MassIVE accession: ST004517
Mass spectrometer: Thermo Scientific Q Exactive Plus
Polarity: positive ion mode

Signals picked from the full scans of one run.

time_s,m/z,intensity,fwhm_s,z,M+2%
268,133.086,4.8e5,6,-,-
269,298.097,1.4e6,5,1,5
269,261.145,9.8e5,4,1,-
269,270.191,4.5e5,4,-,-
270,223.108,9.9e5,4,-,-
272,118.086,2.9e6,105,-,-
272,144.081,1.1e6,18,1,-
272,227.079,6.4e5,6,1,-
273,409.187,3.3e6,4,1,3
273,146.060,1.4e6,4,1,-
273,275.110,1.4e6,4,1,-
273,159.092,1.3e6,4,1,-
273,130.065,8.3e5,6,-,-
273,132.081,7.5e5,4,-,-
273,206.095,5.2e5,4,-,-
273,116.071,1.0e6,24,1,88
273,332.182,6.4e5,4,1,-
274,88.076,2.7e6,28,-,-
279,316.197,1.1e6,11,1,-
279,312.165,7.7e5,4,1,-
279,284.134,5.6e5,4,-,-
279,209.139,2.9e6,7,1,-
279,254.196,1.8e6,7,1,-
281,281.113,1.7e6,4,1,-
282,334.176,9.5e5,11,1,-
282,218.139,8.9e5,3,1,-
282,326.038,8.2e5,3,1,9
282,290.153,4.7e5,3,2,-
283,261.145,1.1e6,4,1,-
284,187.144,6.7e5,5,1,-
285,192.069,1.2e6,5,1,-
285,144.066,5.6e5,5,-,-
286,295.129,7.4e5,4,1,-
287,249.124,1.1e6,4,1,-
289,231.170,1.5e6,5,1,-
291,356.191,5.0e5,8,1,-
293,268.176,2.1e6,6,1,-
293,240.144,1.2e6,5,1,-
295,201.160,3.1e6,5,1,-
295,88.076,2.7e6,9,-,-
297,342.212,3.7e6,9,1,2
297,279.144,1.2e6,4,1,-
298,327.022,1.0e6,4,1,7
299,88.076,2.6e6,4,-,-
299,196.060,1.5e6,4,1,-
302,223.118,2.2e6,5,1,-
302,305.157,1.1e6,4,1,-
306,88.076,2.7e6,10,-,-
306,89.060,7.4e5,9,1,-
307,137.107,1.4e6,5,1,-
308,297.154,3.7e6,4,1,2
308,319.151,8.5e5,4,-,-
308,360.223,1.4e6,8,1,3
308,265.155,8.3e5,4,1,-
308,319.136,4.6e5,4,-,-
309,183.113,5.6e5,7,1,-
310,295.129,6.5e5,4,1,-
310,114.088,4.6e5,19,-,-
311,115.095,3.2e6,5,-,-
311,282.155,1.7e6,4,1,-
311,254.124,1.1e6,4,1,-
312,115.095,3.4e6,51,-,-
312,88.076,2.7e6,7,-,-
312,118.086,2.4e6,3,-,-
312,295.165,6.5e5,4,1,-
314,100.076,2.7e6,71,-,-
314,356.192,9.5e5,3,1,-
314,328.160,8.8e5,3,1,-
314,248.149,7.2e5,5,1,-
315,253.165,3.7e6,6,1,1
315,298.223,2.0e6,6,1,-
315,270.191,1.8e6,6,1,-
317,174.113,4.7e5,16,1,-
318,245.186,1.1e6,3,1,-
319,88.076,2.7e6,3,-,-
320,118.086,2.5e6,47,-,-
320,162.055,2.6e6,4,1,-
320,230.043,5.9e5,5,1,-
320,190.050,5.2e5,4,-,-
321,257.186,5.6e5,5,1,-
325,295.165,1.0e6,4,1,-
326,329.134,1.2e6,3,1,-
326,323.170,7.9e5,4,1,-
326,217.097,5.3e5,4,1,-
327,185.129,5.0e5,4,-,-
328,223.154,4.9e5,12,1,14
329,180.102,1.4e6,5,1,-
329,89.060,4.4e5,12,-,-
330,349.183,2.4e6,4,1,-
330,107.049,1.4e6,6,1,-
331,407.239,2.1e6,12,1,3
331,149.023,4.8e5,646,-,-
332,404.249,1.2e6,9,1,3
333,346.198,7.2e5,4,1,-
334,312.202,3.2e6,4,1,-
334,267.144,1.9e6,4,1,-
334,239.149,9.4e5,8,1,-
336,341.181,2.3e6,4,1,-
336,245.186,1.9e6,4,1,-
336,363.163,5.0e5,3,-,-
